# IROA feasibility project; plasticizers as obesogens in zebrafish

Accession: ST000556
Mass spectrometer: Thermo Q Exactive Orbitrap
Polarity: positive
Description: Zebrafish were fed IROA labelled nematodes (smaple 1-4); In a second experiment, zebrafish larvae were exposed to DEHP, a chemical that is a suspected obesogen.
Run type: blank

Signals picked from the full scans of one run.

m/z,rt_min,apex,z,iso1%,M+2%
73.532,12.06,4.4e4,-,-,-
116.015,12.06,1.8e4,-,-,-
89.506,12.07,1.0e5,-,-,-
172.169,12.07,9.4e4,1,12,-
413.289,12.07,2.1e4,-,-,-
82.022,12.07,1.1e5,-,-,-
102.028,12.08,5.5e4,-,-,-
193.122,12.08,1.6e4,-,-,-
265.178,12.09,2.1e4,-,-,-
263.162,12.09,2.0e4,-,-,-
185.153,12.10,5.8e4,1,13,-
209.190,12.11,7.6e4,1,14,-
191.179,12.11,2.0e4,-,-,-
219.138,12.11,6.8e4,-,-,-
183.137,12.11,4.7e4,-,-,-
181.086,12.12,6.1e4,-,-,-
179.106,12.12,2.6e4,-,-,-
161.096,12.12,6.9e4,-,-,-
219.606,12.13,1.3e5,2,27,-
199.093,12.13,1.1e5,2,21,-
221.117,12.13,3.4e4,-,-,-
374.164,12.13,3.3e4,-,-,-
99.014,12.13,3.2e4,-,-,-
183.065,12.13,3.0e4,-,-,-
165.054,12.13,3.0e4,-,-,-
208.098,12.13,2.9e4,-,-,-
318.206,12.13,2.2e4,-,-,-
121.065,12.13,2.1e4,-,-,-
257.210,12.13,1.5e4,-,-,-
328.210,12.13,7.8e4,1,21,-
151.075,12.13,2.7e4,-,-,-
199.180,12.13,2.2e4,-,-,-
83.517,12.13,3.8e4,-,-,-
239.201,12.13,2.4e4,-,-,-
158.040,12.13,1.7e4,-,-,-
419.241,12.14,3.5e4,-,-,-
341.195,12.14,2.5e4,-,-,-
285.132,12.14,1.6e4,-,-,-
241.178,12.14,2.8e4,-,-,-
91.504,12.14,2.5e4,-,-,-
